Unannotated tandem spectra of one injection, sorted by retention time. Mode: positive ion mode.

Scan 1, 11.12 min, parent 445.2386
	445.2390 , 100
	443.3340 , 41
	278.8325 , 10
	358.2794 , 9
	399.2281 , 8
	374.8394 , 8
	189.1117 , 7
	156.0661 , 7
	373.2276 , 7
	162.9125 , 6

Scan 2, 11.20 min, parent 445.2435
	445.2427 , 100
	443.3358 , 36
	80.9478 , 20
	84.0811 , 15
	156.9931 , 15
	267.0025 , 14
	131.9882 , 13
	310.9045 , 13
	189.0699 , 13
	428.0271 , 13

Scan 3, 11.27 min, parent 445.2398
	340.7740 , 100
	443.3148 , 75
	274.9859 , 61
	82.9436 , 57
	396.0670 , 55
	138.0486 , 53
	184.8842 , 49
	140.9558 , 47
	398.7188 , 47
	417.9795 , 47

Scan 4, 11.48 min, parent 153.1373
	153.1374 , 100
	133.9301 , 21
	96.0443 , 10

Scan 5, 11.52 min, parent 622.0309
	622.0270 , 100
	619.3669 , 46
	82.9497 , 17
	620.3730 , 16
	284.8120 , 16
	157.1221 , 15
	117.0901 , 14
	175.1350 , 13
	80.9487 , 11
	540.0085 , 11

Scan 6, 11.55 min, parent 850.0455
	808.0015 , 100
	850.0443 , 33
	808.9989 , 13
	807.9140 , 8
	805.5234 , 7
	647.7340 , 7
	277.1956 , 6
	115.0757 , 6
	236.9642 , 6
	234.9664 , 6

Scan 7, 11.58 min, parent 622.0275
	622.0285 , 100
	619.3663 , 90
	620.3623 , 22
	540.0044 , 13
	474.3065 , 13
	454.8036 , 11
	573.3564 , 11
	267.1763 , 10
	574.7856 , 10
	80.9484 , 9

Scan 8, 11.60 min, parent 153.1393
	153.1406 , 100
	135.0764 , 8
	100.9494 , 7
	115.9637 , 6
	122.0954 , 6
	125.0586 , 6
	118.0245 , 6

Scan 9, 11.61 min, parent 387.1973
	387.2006 , 100
	341.1906 , 21
	385.2765 , 20
	167.0585 , 9
	107.9676 , 9
	385.3152 , 8
	80.9467 , 7
	321.0931 , 7
	167.1036 , 7
	339.3907 , 7

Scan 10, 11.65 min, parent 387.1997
	387.1971 , 100
	385.2602 , 24
	80.9485 , 17
	385.2320 , 15
	136.0459 , 12
	289.1947 , 12
	132.9840 , 11
	184.8736 , 11
	341.1893 , 11
	342.2018 , 10

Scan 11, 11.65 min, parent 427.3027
	427.3080 , 100
	342.7563 , 12
	242.8385 , 9
	372.2222 , 8
	385.2052 , 8
	402.8593 , 8
	207.0031 , 7
	143.9399 , 7
	80.9488 , 6
	346.8256 , 6

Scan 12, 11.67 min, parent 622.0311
	622.0248 , 100
	619.3701 , 79
	620.3532 , 24
	284.8149 , 18
	413.9740 , 16
	573.3693 , 13
	274.0980 , 11
	311.9659 , 10
	215.0007 , 8
	312.9685 , 8

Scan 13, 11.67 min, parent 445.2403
	445.2392 , 100
	443.3504 , 21
	341.1907 , 16
	399.2423 , 14
	184.9869 , 10
	399.2141 , 10
	182.8986 , 10
	115.9643 , 9
	135.1000 , 9
	208.0118 , 9

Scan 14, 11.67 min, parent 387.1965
	387.2003 , 100
	385.2601 , 55
	341.1897 , 18
	184.8922 , 17
	80.9448 , 10
	339.3452 , 10
	238.8590 , 9
	369.1695 , 8
	320.8916 , 8
	381.7837 , 8

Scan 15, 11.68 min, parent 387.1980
	387.1999 , 100
	385.2634 , 39
	80.9490 , 28
	264.0427 , 14
	333.1443 , 10
	284.8081 , 10
	231.0626 , 9
	341.1813 , 9
	384.2827 , 9
	260.9409 , 8

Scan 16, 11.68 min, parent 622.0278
	622.0297 , 100
	619.3710 , 85
	573.3599 , 26
	620.3777 , 21
	620.3582 , 21
	283.1540 , 17
	477.9868 , 14
	619.4537 , 9
	455.9748 , 9
	310.3201 , 8

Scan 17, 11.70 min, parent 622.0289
	619.3620 , 100
	622.0264 , 91
	620.3675 , 26
	393.9737 , 18
	619.4307 , 16
	412.7121 , 12
	573.3658 , 11
	599.1667 , 10
	612.3450 , 10
	202.8960 , 9

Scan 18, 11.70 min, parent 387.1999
	387.2007 , 100
	385.2532 , 47
	80.9447 , 14
	90.9788 , 13
	167.0034 , 12
	180.9104 , 10
	348.4219 , 9
	330.8079 , 8
	341.1903 , 8
	135.0006 , 8

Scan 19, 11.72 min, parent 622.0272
	622.0236 , 100
	619.3699 , 79
	620.3862 , 56
	284.8123 , 17
	619.3063 , 15
	137.1080 , 14
	247.9332 , 14
	450.8100 , 12
	456.8624 , 12
	512.5920 , 12

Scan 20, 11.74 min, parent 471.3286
	471.3305 , 100
	469.4631 , 14
	259.8697 , 11
	429.8466 , 11
	177.1046 , 10
	286.0086 , 9
	190.8844 , 8
	452.0125 , 8
	323.0574 , 7
	191.0354 , 7

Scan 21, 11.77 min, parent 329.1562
	329.1565 , 100
	281.9081 , 19
	158.9656 , 16
	263.8914 , 15
	253.9040 , 13
	165.1122 , 11
	327.1541 , 10
	80.9467 , 9
	258.8972 , 9
	138.0873 , 8

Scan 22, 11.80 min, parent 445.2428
	445.2378 , 100
	284.8141 , 17
	399.2356 , 13
	80.9463 , 11
	370.7632 , 10
	236.9946 , 9
	176.0460 , 8
	351.9377 , 8
	443.2926 , 8
	122.0945 , 7

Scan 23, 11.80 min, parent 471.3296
	471.3293 , 100
	180.9142 , 11
	262.9336 , 8
	434.7870 , 8
	411.3793 , 7
	469.4444 , 7
	254.2436 , 6
	412.7021 , 6
	386.9851 , 6
	396.1284 , 6

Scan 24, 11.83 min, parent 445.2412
	445.2409 , 100
	443.3358 , 21
	257.8575 , 13
	80.9456 , 11
	399.2379 , 10
	107.9651 , 9
	140.0630 , 9
	206.8828 , 9
	242.8553 , 8
	207.0885 , 8

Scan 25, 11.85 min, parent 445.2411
	445.2408 , 100
	80.9461 , 17
	341.1978 , 16
	443.3366 , 15
	117.0945 , 12
	167.1566 , 12
	371.7062 , 11
	190.0486 , 10
	179.1037 , 10
	133.0844 , 9

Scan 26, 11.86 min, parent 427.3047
	427.2992 , 100
	80.9472 , 14
	425.3273 , 9
	90.9747 , 8
	338.7791 , 8
	381.8277 , 8
	190.8830 , 8
	316.8227 , 8
	380.8336 , 8
	197.1283 , 7

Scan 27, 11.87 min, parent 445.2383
	445.2407 , 100
	443.3418 , 19
	399.2371 , 17
	80.9457 , 9
	302.8284 , 8
	318.9338 , 7
	190.9068 , 7
	341.1634 , 6
	278.7733 , 6
	341.1969 , 5

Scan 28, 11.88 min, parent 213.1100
	213.1097 , 100
	170.1891 , 17
	130.0838 , 15
	167.0409 , 15
	132.0910 , 15
	84.0823 , 12

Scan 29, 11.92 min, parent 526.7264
	190.9006 , 100
	524.8292 , 47
	348.9173 , 21
	524.3361 , 20
	208.9136 , 18
	184.8915 , 16
	90.9729 , 16
	323.1842 , 16
	483.4675 , 14
	488.3286 , 14

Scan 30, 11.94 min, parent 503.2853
	503.2872 , 100
	501.3232 , 16
	457.2717 , 13
	399.2408 , 10
	167.9241 , 9
	209.1153 , 7
	284.8242 , 7
	442.0000 , 6
	343.1675 , 6
	411.2493 , 6

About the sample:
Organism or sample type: Mus musculus
Mass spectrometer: maXis
Preparation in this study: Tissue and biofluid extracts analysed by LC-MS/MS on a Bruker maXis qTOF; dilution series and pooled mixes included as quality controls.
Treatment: poly I:C, no Streptococcus
Material: fluid
Data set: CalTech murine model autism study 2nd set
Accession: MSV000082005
